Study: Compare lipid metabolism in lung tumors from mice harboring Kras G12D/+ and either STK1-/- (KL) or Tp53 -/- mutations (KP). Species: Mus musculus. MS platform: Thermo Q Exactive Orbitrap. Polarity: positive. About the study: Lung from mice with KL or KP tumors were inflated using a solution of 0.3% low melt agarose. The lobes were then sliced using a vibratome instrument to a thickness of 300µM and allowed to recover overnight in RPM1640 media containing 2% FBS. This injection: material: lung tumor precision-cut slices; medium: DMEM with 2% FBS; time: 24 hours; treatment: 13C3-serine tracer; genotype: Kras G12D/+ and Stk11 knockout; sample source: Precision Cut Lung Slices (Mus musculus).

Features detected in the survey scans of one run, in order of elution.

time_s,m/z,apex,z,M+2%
633,717.467,3.7e6,1,9
633,1389.964,1.1e6,1,33
633,778.523,1.1e6,-,-
633,1411.946,9.6e5,1,26
633,846.536,5.9e5,-,-
633,678.508,1.1e6,1,-
634,860.542,4.1e6,1,-
634,671.503,2.1e6,1,11
634,827.522,2.1e6,1,18
634,790.560,8.5e5,-,-
634,1463.978,6.2e5,-,-
634,769.501,6.5e6,1,-
634,791.483,1.3e6,1,-
634,845.534,9.5e5,-,-
634,856.512,7.6e5,-,-
634,526.481,6.5e5,-,-
635,809.517,4.1e6,1,16
635,566.454,2.5e6,1,-
635,680.522,1.7e6,1,12
635,794.532,9.5e5,-,-
635,826.543,3.9e6,1,15
635,647.503,3.8e6,1,12
635,720.517,3.0e6,1,-
635,817.499,2.8e6,1,-
635,843.516,2.1e6,1,-
635,623.386,1.7e6,1,10
636,836.543,5.0e6,1,-
636,819.517,2.0e6,1,-
636,561.487,1.6e6,1,-
636,719.569,9.8e5,1,-
636,711.344,8.9e5,1,-
636,750.527,7.5e5,1,-
636,831.498,6.8e5,-,-
636,642.436,6.4e5,1,-
637,774.564,6.7e6,-,-
637,753.506,4.8e6,1,-
637,735.495,2.3e6,1,12
637,661.528,9.4e5,1,-
637,711.495,5.6e6,1,9
637,729.506,5.3e6,1,10
637,747.517,4.6e6,1,12
637,793.499,3.9e6,1,-
637,764.544,1.9e6,-,-
637,735.563,1.2e6,1,-
637,832.513,8.0e5,-,-
637,824.579,6.7e5,-,-
638,926.575,1.9e6,-,-
638,722.473,6.5e5,-,-
639,1513.993,1.0e6,1,-
639,806.569,7.1e5,-,-
639,1517.013,6.3e5,-,-
639,592.470,1.3e6,-,-
639,625.422,7.5e5,1,-
639,887.763,6.7e5,-,-
640,743.483,5.3e6,1,-
640,1492.011,2.2e6,1,49
640,1463.978,2.1e6,1,45
640,691.538,1.0e6,-,-
640,759.457,6.0e5,1,-
640,1459.023,1.1e6,1,44
640,716.423,9.3e5,-,-
641,1542.026,1.3e6,-,-
641,780.551,1.1e6,-,-
642,822.564,5.0e6,1,-
642,1604.026,4.4e6,1,49
642,905.514,3.9e6,1,-
642,1621.053,1.0e6,1,60
642,820.548,7.8e5,-,-
642,821.532,6.8e6,1,12
642,677.494,5.8e6,1,-
642,785.511,5.7e6,1,-
642,1766.058,2.8e6,1,68
642,587.503,1.9e6,-,-
642,795.726,1.4e6,-,-
642,946.776,5.9e5,-,-
643,920.769,4.9e6,-,-
643,664.491,3.8e6,1,-
643,1430.837,2.6e6,1,32
643,778.523,2.0e6,-,-
643,715.921,9.6e5,-,-
643,746.532,4.4e6,1,-
643,1556.027,1.1e6,1,39
643,864.575,1.1e6,1,-
643,1783.086,8.2e5,1,82
643,732.517,7.3e5,-,-
644,750.506,4.0e6,1,17
644,1742.058,3.5e6,1,60
644,847.748,3.1e6,1,-
644,555.292,2.0e6,-,-
644,1580.026,1.8e6,1,-
644,945.773,1.4e6,-,-
644,995.788,1.3e6,-,-
644,776.543,1.2e6,1,-
644,1759.085,1.1e6,1,70
644,583.508,9.2e5,-,-
644,800.543,8.1e5,1,-
644,882.754,8.0e5,-,-
644,611.503,7.9e5,1,-
644,764.521,7.4e5,1,55
644,1022.662,6.4e5,-,-
